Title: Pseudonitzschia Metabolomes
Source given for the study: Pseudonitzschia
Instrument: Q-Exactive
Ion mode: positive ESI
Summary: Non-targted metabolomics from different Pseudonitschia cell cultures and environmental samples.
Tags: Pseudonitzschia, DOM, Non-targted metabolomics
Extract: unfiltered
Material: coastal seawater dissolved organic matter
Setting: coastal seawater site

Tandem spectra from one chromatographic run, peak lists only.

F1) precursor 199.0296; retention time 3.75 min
peak|m/z (Th)|abundance
1|125.0026|100
2|158.0030|45
3|106.9920|41
4|176.0135|28
5|97.0077|18
6|78.9972|4

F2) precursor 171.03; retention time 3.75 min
peak|m/z (Th)|abundance
1|148.0186|100
2|97.0077|75
3|130.0081|56
4|120.0237|44
5|78.9973|9
6|102.0130|3

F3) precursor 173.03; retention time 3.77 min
peak|m/z (Th)|abundance
1|150.0143|100
2|122.0193|64
3|132.0037|20
4|99.0033|11

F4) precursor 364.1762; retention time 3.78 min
peak|m/z (Th)|abundance
1|364.1764|100
2|346.1662|22
3|318.1344|11
4|120.0808|10
5|304.1536|9
6|86.0967|6
7|346.1301|5
8|166.0867|3
9|346.2042|3
10|318.1714|3

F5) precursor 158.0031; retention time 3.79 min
peak|m/z (Th)|abundance
1|125.0024|100
2|106.9919|50
3|97.0076|45
4|78.9972|11

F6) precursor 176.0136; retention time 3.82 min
peak|m/z (Th)|abundance
1|125.0026|100
2|106.9920|40
3|97.0077|26
4|158.0030|23
5|176.0135|15
6|148.0186|5
7|78.9972|5

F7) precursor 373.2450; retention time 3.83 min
peak|m/z (Th)|abundance
1|86.0966|100
2|196.1447|57
3|132.1021|46
4|197.1294|43
5|355.2338|24
6|214.1554|23
7|129.0658|18
8|211.1526|17
9|224.1398|15
10|84.0447|14

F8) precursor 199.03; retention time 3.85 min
peak|m/z (Th)|abundance
1|125.0025|100
2|158.0030|45
3|106.9920|43
4|176.0135|29
5|97.0076|19
6|78.9972|4

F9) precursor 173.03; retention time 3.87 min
peak|m/z (Th)|abundance
1|150.0143|100
2|122.0194|64
3|132.0037|20
4|99.0033|11

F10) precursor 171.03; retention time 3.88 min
peak|m/z (Th)|abundance
1|148.0186|100
2|97.0077|76
3|130.0080|56
4|120.0237|45
5|78.9972|10
6|102.0130|3

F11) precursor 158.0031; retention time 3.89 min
peak|m/z (Th)|abundance
1|125.0024|100
2|106.9918|49
3|97.0075|44
4|78.9971|10

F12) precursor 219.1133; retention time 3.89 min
peak|m/z (Th)|abundance
1|160.0760|100
2|159.0921|65
3|219.1149|64
4|201.1030|43
5|177.1027|30
6|202.0865|27
7|201.1393|20
8|120.0810|17
9|173.0961|7
10|134.0966|7

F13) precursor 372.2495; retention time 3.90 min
peak|m/z (Th)|abundance
1|210.1493|100
2|337.2123|39
3|86.0966|28
4|182.1544|27
5|228.1599|22
6|120.0808|21
7|355.2224|18
8|354.2401|17
9|337.1272|15
10|111.0439|13

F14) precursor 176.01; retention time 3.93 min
peak|m/z (Th)|abundance
1|125.0026|100
2|106.9920|39
3|97.0077|26
4|158.0031|23
5|176.0135|15
6|148.0186|6
7|78.9972|5

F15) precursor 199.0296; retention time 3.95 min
peak|m/z (Th)|abundance
1|125.0025|100
2|158.0030|45
3|106.9920|42
4|176.0135|29
5|97.0077|19
6|78.9972|4

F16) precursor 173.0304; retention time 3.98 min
peak|m/z (Th)|abundance
1|150.0143|100
2|122.0193|65
3|132.0037|20
4|99.0033|11

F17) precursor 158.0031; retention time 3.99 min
peak|m/z (Th)|abundance
1|125.0024|100
2|106.9918|51
3|97.0076|46
4|78.9971|11

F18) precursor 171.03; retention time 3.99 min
peak|m/z (Th)|abundance
1|148.0186|100
2|97.0077|75
3|130.0080|56
4|120.0237|44
5|78.9973|9
6|102.0130|3

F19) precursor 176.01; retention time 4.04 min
peak|m/z (Th)|abundance
1|125.0026|100
2|106.9920|40
3|97.0077|25
4|158.0030|23
5|176.0135|15
6|148.0186|6
7|78.9972|5
8|166.0291|3

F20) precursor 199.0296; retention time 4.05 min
peak|m/z (Th)|abundance
1|125.0025|100
2|158.0030|45
3|106.9919|42
4|176.0134|28
5|97.0076|18
6|78.9972|4

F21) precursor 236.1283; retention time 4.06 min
peak|m/z (Th)|abundance
1|194.9663|100
2|204.1023|73
3|236.1286|11
4|218.0816|6
5|212.9796|6
6|176.1071|5
7|161.0838|4
8|192.0029|4
9|166.9715|4

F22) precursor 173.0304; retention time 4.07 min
peak|m/z (Th)|abundance
1|150.0143|100
2|122.0193|65
3|132.0036|20
4|99.0033|11

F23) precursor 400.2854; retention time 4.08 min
peak|m/z (Th)|abundance
1|382.2748|100
2|400.2864|61
3|94.0653|41
4|364.2644|27
5|160.1123|25
6|105.0701|19
7|159.1171|18
8|81.0701|15
9|119.0858|15
10|93.0700|14

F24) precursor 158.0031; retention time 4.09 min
peak|m/z (Th)|abundance
1|125.0024|100
2|106.9918|50
3|97.0076|45
4|78.9971|11

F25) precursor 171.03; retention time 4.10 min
peak|m/z (Th)|abundance
1|148.0186|100
2|97.0077|74
3|130.0080|56
4|120.0237|43
5|78.9972|9
6|102.0130|3

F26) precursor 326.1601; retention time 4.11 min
peak|m/z (Th)|abundance
1|280.1544|100
2|326.1606|95
3|180.1021|42
4|80.0498|25
5|302.9474|22
6|308.1131|21
7|95.0857|21
8|207.1388|19
9|175.1121|19
10|308.1493|18

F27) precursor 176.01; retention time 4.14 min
peak|m/z (Th)|abundance
1|125.0025|100
2|106.9920|39
3|97.0076|26
4|158.0030|23
5|176.0135|15
6|148.0185|6
7|78.9972|5
8|166.0291|3

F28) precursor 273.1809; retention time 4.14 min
peak|m/z (Th)|abundance
1|114.0915|100
2|256.1545|98
3|224.1286|90
4|96.0809|60
5|206.1179|58
6|228.1596|40
7|129.0911|40
8|128.0707|19
9|146.1177|16
10|178.1228|15

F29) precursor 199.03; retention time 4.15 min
peak|m/z (Th)|abundance
1|125.0025|100
2|158.0030|45
3|106.9919|43
4|176.0134|28
5|97.0076|19
6|78.9972|4

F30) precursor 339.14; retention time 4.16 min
peak|m/z (Th)|abundance
1|339.1443|100
2|321.1373|48
3|275.1286|36
4|303.1233|31
5|229.1223|31
6|187.1120|29
7|215.1065|29
8|145.1011|26
9|86.0966|25
10|321.0958|25

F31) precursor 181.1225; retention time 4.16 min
peak|m/z (Th)|abundance
1|163.1119|100
2|125.0598|94
3|181.1224|43
4|83.0493|32
5|97.0649|16
6|95.0492|10
7|121.1012|9
8|145.1013|8
9|107.0856|5
10|79.0544|4

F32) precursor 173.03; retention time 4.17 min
peak|m/z (Th)|abundance
1|150.0143|100
2|122.0193|66
3|132.0037|20
4|99.0033|11

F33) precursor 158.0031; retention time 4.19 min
peak|m/z (Th)|abundance
1|125.0023|100
2|106.9918|52
3|97.0075|47
4|78.9971|11

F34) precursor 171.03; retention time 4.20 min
peak|m/z (Th)|abundance
1|148.0185|100
2|97.0077|77
3|130.0080|56
4|120.0236|45
5|83.0857|13
6|78.9972|10
7|107.0855|4
8|125.0962|3
9|102.0130|3
10|111.0441|3

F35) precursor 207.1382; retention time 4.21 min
peak|m/z (Th)|abundance
1|95.0857|100
2|123.0806|50
3|149.0963|32
4|207.1382|23
5|189.1274|19
6|119.0857|19
7|161.1327|16
8|107.0857|13
9|147.1170|12
10|85.0650|12

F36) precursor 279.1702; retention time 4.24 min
peak|m/z (Th)|abundance
1|86.0966|100
2|279.1702|50
3|264.1470|37
4|166.0866|16
5|120.0809|15
6|233.1309|10
7|173.0968|4
8|261.1208|4

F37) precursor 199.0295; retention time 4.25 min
peak|m/z (Th)|abundance
1|125.0025|100
2|158.0030|44
3|106.9920|41
4|176.0135|28
5|97.0076|18
6|78.9972|4

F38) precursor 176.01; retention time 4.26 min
peak|m/z (Th)|abundance
1|125.0026|100
2|106.9920|38
3|97.0077|25
4|158.0030|23
5|176.0135|15
6|148.0186|6
7|78.9972|5
8|166.0291|3

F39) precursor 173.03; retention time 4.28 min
peak|m/z (Th)|abundance
1|150.0143|100
2|122.0193|63
3|132.0037|20
4|99.0033|11

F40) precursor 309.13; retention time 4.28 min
peak|m/z (Th)|abundance
1|291.1283|100
2|245.1163|88
3|236.1152|84
4|204.0889|66
5|175.1122|59
6|263.1311|57
7|189.0915|56
8|217.1211|55
9|203.1052|47
10|157.1014|47

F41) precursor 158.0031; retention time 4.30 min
peak|m/z (Th)|abundance
1|125.0024|100
2|106.9919|49
3|97.0076|44
4|78.9972|10

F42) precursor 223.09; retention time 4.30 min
peak|m/z (Th)|abundance
1|178.9713|100
2|194.9663|16
3|166.9713|7
4|163.1120|6
5|167.0706|5
6|176.9808|4
7|196.9820|4
8|199.9966|4

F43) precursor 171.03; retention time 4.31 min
peak|m/z (Th)|abundance
1|148.0186|100
2|97.0077|75
3|130.0081|56
4|120.0237|45
5|78.9973|9
6|83.0857|4
7|102.0131|3

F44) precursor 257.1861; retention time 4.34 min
peak|m/z (Th)|abundance
1|98.0965|100
2|208.1335|20
3|240.1597|15
4|212.1647|11
5|128.0707|9
6|100.0757|6
7|81.0701|6
8|222.1492|5
9|225.1601|5
10|180.1385|5

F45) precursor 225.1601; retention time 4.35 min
peak|m/z (Th)|abundance
1|98.0965|100
2|208.1335|39
3|180.1385|21
4|128.0707|13
5|100.0758|10
6|214.9726|9
7|196.9617|9
8|225.1607|7
9|111.0442|6

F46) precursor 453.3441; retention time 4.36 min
peak|m/z (Th)|abundance
1|453.3443|100
2|435.3336|68
3|322.2491|39
4|209.1653|35
5|114.0916|25
6|226.1923|9
7|86.0965|9
8|96.0808|8
9|228.1599|8
10|129.1025|7

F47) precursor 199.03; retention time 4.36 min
peak|m/z (Th)|abundance
1|125.0025|100
2|158.0030|44
3|106.9920|42
4|176.0135|28
5|97.0076|19
6|78.9972|4

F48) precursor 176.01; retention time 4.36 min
peak|m/z (Th)|abundance
1|125.0026|100
2|106.9920|39
3|97.0077|25
4|158.0030|23
5|176.0135|16
6|148.0186|6
7|78.9972|5
8|166.0292|3

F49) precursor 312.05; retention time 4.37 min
peak|m/z (Th)|abundance
1|307.0424|100
2|289.0319|39
3|243.0811|18
4|225.0706|15
5|197.0755|15
6|119.0856|9
7|279.0472|8
8|312.0466|6
9|289.0815|6
10|294.1338|6

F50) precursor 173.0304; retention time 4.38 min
peak|m/z (Th)|abundance
1|150.0143|100
2|122.0193|64
3|132.0036|20
4|99.0033|11

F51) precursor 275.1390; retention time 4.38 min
peak|m/z (Th)|abundance
1|257.1287|100
2|242.1053|65
3|229.0979|41
4|228.0896|38
5|275.1390|30
6|212.1072|17
7|229.1341|12
8|247.0756|11
9|239.1188|6
10|200.0946|5

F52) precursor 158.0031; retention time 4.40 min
peak|m/z (Th)|abundance
1|125.0024|100
2|106.9918|52
3|97.0076|47
4|78.9972|12

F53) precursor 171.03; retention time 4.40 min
peak|m/z (Th)|abundance
1|148.0186|100
2|97.0077|80
3|130.0080|56
4|120.0237|46
5|78.9973|10
6|102.0130|3

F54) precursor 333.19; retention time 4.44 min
peak|m/z (Th)|abundance
1|333.1863|100
2|315.1256|7
3|301.1177|7
4|301.1559|6
5|269.1506|6
6|287.1305|6
7|269.1203|6
8|315.1660|6
9|241.1220|6
10|86.0966|5

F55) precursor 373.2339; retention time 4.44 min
peak|m/z (Th)|abundance
1|210.1492|100
2|114.0915|79
3|337.2125|34
4|182.1543|29
5|355.2237|26
6|228.1600|22
7|373.2319|18
8|100.1122|14
9|128.0707|13
10|242.1390|10

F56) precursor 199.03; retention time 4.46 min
peak|m/z (Th)|abundance
1|125.0025|100
2|158.0030|46
3|106.9919|42
4|176.0134|28
5|97.0076|19
6|78.9972|4

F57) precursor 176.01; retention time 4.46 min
peak|m/z (Th)|abundance
1|125.0025|100
2|106.9920|38
3|97.0077|25
4|158.0030|23
5|176.0135|15
6|148.0185|6
7|78.9972|5
8|166.0291|4

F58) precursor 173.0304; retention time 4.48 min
peak|m/z (Th)|abundance
1|150.0143|100
2|122.0193|64
3|132.0037|20
4|99.0033|11

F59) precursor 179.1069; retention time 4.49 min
peak|m/z (Th)|abundance
1|179.1062|100
2|133.1013|63
3|105.0700|37
4|161.0963|33
5|107.0856|26
6|119.0857|20
7|95.0492|17
8|91.0543|16
9|93.0700|14
10|133.0649|13

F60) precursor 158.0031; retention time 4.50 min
peak|m/z (Th)|abundance
1|125.0023|100
2|106.9918|51
3|97.0075|46
4|78.9971|11

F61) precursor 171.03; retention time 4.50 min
peak|m/z (Th)|abundance
1|148.0186|100
2|97.0077|76
3|130.0080|58
4|120.0237|44
5|78.9972|9
6|102.0130|3

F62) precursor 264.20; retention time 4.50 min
peak|m/z (Th)|abundance
1|222.9615|100
2|240.9718|24
3|178.9713|14
4|119.0857|10
5|241.1048|5
6|235.9934|4
7|173.0059|4
8|194.9662|4

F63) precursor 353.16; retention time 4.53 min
peak|m/z (Th)|abundance
1|353.1595|100
2|307.0428|81
3|335.1521|71
4|335.1126|67
5|317.1389|66
6|289.1441|59
7|289.1078|51
8|271.1330|44
9|243.1376|42
10|187.1120|41

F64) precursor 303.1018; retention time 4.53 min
peak|m/z (Th)|abundance
1|285.0909|100
2|303.1014|78
3|161.0963|29
4|133.1012|22
5|267.0802|22
6|135.1168|14
7|257.0988|10
8|257.1524|10
9|107.0857|10
10|129.1022|9

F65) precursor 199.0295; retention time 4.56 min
peak|m/z (Th)|abundance
1|125.0025|100
2|158.0029|45
3|106.9919|44
4|176.0134|28
5|97.0076|19
6|78.9971|4
7|148.0185|3

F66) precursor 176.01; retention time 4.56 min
peak|m/z (Th)|abundance
1|125.0025|100
2|106.9920|39
3|97.0076|25
4|158.0030|24
5|176.0135|16
6|148.0185|6
7|78.9972|5
8|166.0291|4

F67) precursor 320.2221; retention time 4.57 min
peak|m/z (Th)|abundance
1|320.2220|100
2|278.2112|19
3|260.2010|14
4|110.0965|6
5|302.2084|5
6|93.0698|4
7|242.1915|4
8|81.0701|4
9|136.1122|3
10|119.0857|3

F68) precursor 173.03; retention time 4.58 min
peak|m/z (Th)|abundance
1|150.0143|100
2|122.0193|65
3|132.0036|20
4|99.0033|11
5|97.0077|3

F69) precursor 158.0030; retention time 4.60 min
peak|m/z (Th)|abundance
1|125.0024|100
2|106.9919|50
3|97.0076|45
4|78.9971|11

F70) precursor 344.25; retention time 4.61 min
peak|m/z (Th)|abundance
1|185.1651|100
2|86.0966|81
3|213.1600|34
4|231.1706|8
5|100.1124|4
6|132.1019|3

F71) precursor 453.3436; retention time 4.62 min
peak|m/z (Th)|abundance
1|453.3441|100
2|435.3334|34
3|209.1651|29
4|100.1121|26
5|210.1491|25
6|226.1918|10
7|336.2282|9
8|182.1541|9
9|326.2801|5
10|139.0866|3

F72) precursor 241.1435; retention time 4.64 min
peak|m/z (Th)|abundance
1|205.1226|100
2|125.0962|95
3|167.0705|94
4|223.1332|93
5|107.0856|51
6|99.0442|36
7|222.9613|33
8|139.0755|31
9|181.0862|22
10|183.1018|19

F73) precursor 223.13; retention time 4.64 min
peak|m/z (Th)|abundance
1|178.9713|100
2|194.9662|17
3|167.0705|13
4|163.1119|13
5|165.0912|8
6|166.9714|7
7|205.1223|7
8|176.9809|5
9|223.1318|4
10|196.9819|4

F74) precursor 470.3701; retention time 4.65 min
peak|m/z (Th)|abundance
1|453.3441|100
2|435.3337|23
3|209.1653|16
4|210.1495|13
5|100.1122|11
6|226.1919|6
7|336.2280|6
8|86.0966|6
9|182.1543|4

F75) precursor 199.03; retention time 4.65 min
peak|m/z (Th)|abundance
1|125.0025|100
2|158.0030|45
3|106.9919|43
4|176.0134|28
5|97.0076|18
6|78.9972|4

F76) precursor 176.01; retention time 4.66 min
peak|m/z (Th)|abundance
1|125.0026|100
2|106.9920|39
3|97.0077|26
4|158.0031|23
5|176.0135|15
6|148.0186|6
7|78.9972|5
8|166.0292|4

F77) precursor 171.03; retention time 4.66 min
peak|m/z (Th)|abundance
1|148.0186|100
2|97.0077|75
3|130.0080|57
4|120.0237|45
5|78.9973|9
6|102.0130|3

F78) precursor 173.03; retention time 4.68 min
peak|m/z (Th)|abundance
1|150.0143|100
2|122.0193|66
3|132.0036|20
4|99.0033|11

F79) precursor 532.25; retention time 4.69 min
peak|m/z (Th)|abundance
1|184.0736|100
2|468.1999|18
3|86.0966|13
4|124.9999|4

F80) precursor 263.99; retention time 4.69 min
peak|m/z (Th)|abundance
1|222.9614|100
2|240.9718|24
3|178.9714|14
4|173.0058|4
5|235.9931|4
6|194.9663|4
7|241.1045|4
8|263.9879|3

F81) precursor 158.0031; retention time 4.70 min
peak|m/z (Th)|abundance
1|125.0024|100
2|106.9919|49
3|97.0076|43
4|78.9972|10

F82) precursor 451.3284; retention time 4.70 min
peak|m/z (Th)|abundance
1|210.1492|100
2|354.2395|93
3|337.2124|55
4|451.3296|33
5|98.0966|29
6|227.1760|21
7|182.1543|20
8|128.0708|17
9|336.2291|12
10|209.1653|12

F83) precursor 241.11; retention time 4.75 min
peak|m/z (Th)|abundance
1|181.0862|100
2|222.9614|21
3|135.0806|18
4|195.1018|11
5|241.1064|5
6|163.1120|5
7|107.0857|4
8|177.0914|4
9|163.0757|4
10|224.1648|4

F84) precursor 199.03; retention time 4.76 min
peak|m/z (Th)|abundance
1|125.0026|100
2|158.0030|46
3|106.9920|43
4|176.0135|28
5|97.0077|19
6|78.9972|4
7|148.0186|3

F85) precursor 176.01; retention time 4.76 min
peak|m/z (Th)|abundance
1|125.0026|100
2|106.9920|39
3|97.0077|26
4|158.0031|23
5|176.0136|16
6|148.0186|7
7|78.9973|5
8|166.0293|4

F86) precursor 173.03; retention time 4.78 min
peak|m/z (Th)|abundance
1|150.0143|100
2|122.0194|65
3|132.0037|20
4|99.0033|11

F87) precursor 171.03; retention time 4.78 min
peak|m/z (Th)|abundance
1|148.0186|100
2|97.0077|79
3|130.0080|57
4|120.0237|47
5|78.9973|10
6|102.0130|3

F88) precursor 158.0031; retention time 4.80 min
peak|m/z (Th)|abundance
1|125.0024|100
2|106.9918|51
3|97.0076|44
4|78.9972|12

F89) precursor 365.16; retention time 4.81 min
peak|m/z (Th)|abundance
1|365.1602|100
2|347.1505|58
3|205.0985|55
4|301.1439|47
5|329.1388|46
6|347.0262|42
7|255.1386|33
8|283.1331|32
9|319.1553|30
10|241.1223|30

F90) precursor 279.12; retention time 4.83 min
peak|m/z (Th)|abundance
1|279.1220|100
2|261.1131|36
3|215.1072|30
4|233.1176|26
5|187.1120|24
6|173.0965|21
7|145.1013|19
8|233.0967|18
9|177.0342|17
10|131.0856|17

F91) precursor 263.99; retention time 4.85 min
peak|m/z (Th)|abundance
1|222.9614|100
2|240.9718|23
3|178.9714|14
4|173.0060|5
5|235.9930|4
6|241.1046|4
7|194.9664|3

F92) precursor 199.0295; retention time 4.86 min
peak|m/z (Th)|abundance
1|125.0025|100
2|158.0029|45
3|106.9919|42
4|176.0134|28
5|97.0076|18
6|78.9972|4
7|148.0185|3

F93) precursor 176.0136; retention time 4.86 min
peak|m/z (Th)|abundance
1|125.0025|100
2|106.9920|39
3|97.0077|26
4|158.0030|24
5|176.0135|15
6|148.0185|7
7|78.9972|5
8|166.0291|4

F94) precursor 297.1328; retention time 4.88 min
peak|m/z (Th)|abundance
1|195.0654|100
2|223.0604|89
3|135.0441|83
4|107.0492|77
5|205.0498|75
6|137.0962|58
7|279.1223|53
8|297.1322|53
9|177.0548|52
10|215.1071|51

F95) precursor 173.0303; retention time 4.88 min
peak|m/z (Th)|abundance
1|150.0143|100
2|122.0193|66
3|132.0036|21
4|99.0033|11

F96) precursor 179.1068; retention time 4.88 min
peak|m/z (Th)|abundance
1|179.1066|100
2|133.1013|50
3|161.0963|29
4|107.0856|23
5|105.0700|13
6|93.0699|9
7|123.0805|8
8|119.0856|7
9|91.0542|7
10|137.0963|6

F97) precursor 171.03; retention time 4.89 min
peak|m/z (Th)|abundance
1|148.0186|100
2|97.0077|76
3|130.0080|57
4|120.0237|46
5|78.9973|10
6|102.0130|3

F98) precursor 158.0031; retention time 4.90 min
peak|m/z (Th)|abundance
1|125.0024|100
2|106.9918|50
3|97.0076|45
4|78.9971|11

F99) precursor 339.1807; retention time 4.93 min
peak|m/z (Th)|abundance
1|261.1486|100
2|303.1588|95
3|149.0600|27
4|151.0756|18
5|235.1331|18
6|191.1067|17
7|277.1434|16
8|177.0548|13
9|219.1020|13
10|123.0442|12

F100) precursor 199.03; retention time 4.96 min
peak|m/z (Th)|abundance
1|125.0025|100
2|158.0030|45
3|106.9920|43
4|176.0135|28
5|97.0076|18
6|78.9972|4

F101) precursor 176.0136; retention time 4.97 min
peak|m/z (Th)|abundance
1|125.0026|100
2|106.9920|39
3|97.0077|25
4|158.0030|23
5|176.0135|15
6|148.0186|7
7|78.9972|5
8|166.0292|4

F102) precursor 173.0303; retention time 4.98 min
peak|m/z (Th)|abundance
1|150.0143|100
2|122.0193|65
3|132.0037|20
4|99.0033|11
5|97.0077|3

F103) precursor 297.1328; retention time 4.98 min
peak|m/z (Th)|abundance
1|297.1313|100
2|279.1225|50
3|195.0656|48
4|107.0493|37
5|223.0609|35
6|215.1071|34
7|233.1173|32
8|135.0444|32
9|205.0500|30
10|145.1015|30

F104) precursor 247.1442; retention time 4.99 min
peak|m/z (Th)|abundance
1|202.1229|100
2|247.1448|69
3|230.1180|30
4|174.0917|15
5|174.1279|10
6|212.1073|8
7|200.0946|4
8|229.1364|4
9|176.1073|4
10|202.0840|3

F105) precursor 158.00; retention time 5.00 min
peak|m/z (Th)|abundance
1|125.0024|100
2|106.9919|51
3|97.0076|45
4|78.9972|11

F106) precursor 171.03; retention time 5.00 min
peak|m/z (Th)|abundance
1|148.0186|100
2|97.0077|74
3|130.0081|57
4|120.0237|45
5|78.9973|10
6|102.0131|3

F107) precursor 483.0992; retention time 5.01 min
peak|m/z (Th)|abundance
1|325.1759|100
2|483.0993|99
3|355.1871|42
4|257.1134|34
5|341.1715|13
6|281.1496|8
7|310.1523|7
8|266.1627|7
9|325.1418|6
10|251.1394|3

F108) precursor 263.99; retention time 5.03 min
peak|m/z (Th)|abundance
1|222.9615|100
2|240.9719|24
3|178.9715|14
4|232.0067|7
5|173.0058|5
6|241.1045|5
7|235.9930|4
8|194.9665|3

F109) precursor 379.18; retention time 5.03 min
peak|m/z (Th)|abundance
1|379.1754|100
2|361.1261|48
3|315.1230|45
4|361.1669|43
5|343.1553|42
6|315.1595|40
7|297.1487|36
8|333.1331|32
9|145.1019|29
10|343.1181|28

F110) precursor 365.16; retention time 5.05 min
peak|m/z (Th)|abundance
1|365.1598|100
2|301.1438|50
3|347.1510|49
4|329.1387|35
5|255.1383|26
6|283.1335|24
7|241.1234|24
8|319.1550|23
9|273.1490|23
10|171.1175|22

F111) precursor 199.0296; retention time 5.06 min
peak|m/z (Th)|abundance
1|125.0025|100
2|158.0030|45
3|106.9920|44
4|176.0135|28
5|97.0076|19
6|78.9972|4
7|148.0185|3

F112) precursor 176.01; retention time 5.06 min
peak|m/z (Th)|abundance
1|125.0025|100
2|106.9920|39
3|97.0077|26
4|158.0030|23
5|176.0135|15
6|148.0185|7
7|78.9972|5
8|166.0291|4

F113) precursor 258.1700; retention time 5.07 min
peak|m/z (Th)|abundance
1|98.0966|100
2|240.1596|15
3|208.1335|12
4|212.1647|12
5|130.1228|9
6|81.0701|9
7|222.1494|5
8|226.1436|5
9|180.1385|4
10|111.0442|4

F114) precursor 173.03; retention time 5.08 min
peak|m/z (Th)|abundance
1|150.0143|100
2|122.0193|64
3|132.0037|20
4|99.0033|11

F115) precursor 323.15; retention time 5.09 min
peak|m/z (Th)|abundance
1|323.1481|100
2|305.1402|28
3|259.1331|22
4|231.1382|20
5|217.1232|18
6|171.1173|16
7|287.1280|15
8|145.1014|15
9|152.0708|14
10|277.1441|14

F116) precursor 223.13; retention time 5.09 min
peak|m/z (Th)|abundance
1|178.9713|100
2|194.9663|17
3|223.1326|9
4|166.9714|7
5|163.1119|6
6|176.9809|5
7|196.9819|4
8|199.9967|4
9|205.1228|4
10|150.9763|3

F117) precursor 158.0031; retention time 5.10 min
peak|m/z (Th)|abundance
1|125.0023|100
2|106.9918|50
3|97.0075|46
4|78.9971|12

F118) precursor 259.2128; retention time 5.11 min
peak|m/z (Th)|abundance
1|168.1386|100
2|114.0664|91
3|259.2130|87
4|210.1604|39
5|200.1647|36
6|114.1279|24
7|84.0446|14
8|242.1866|8
9|97.1013|7
10|124.0759|3
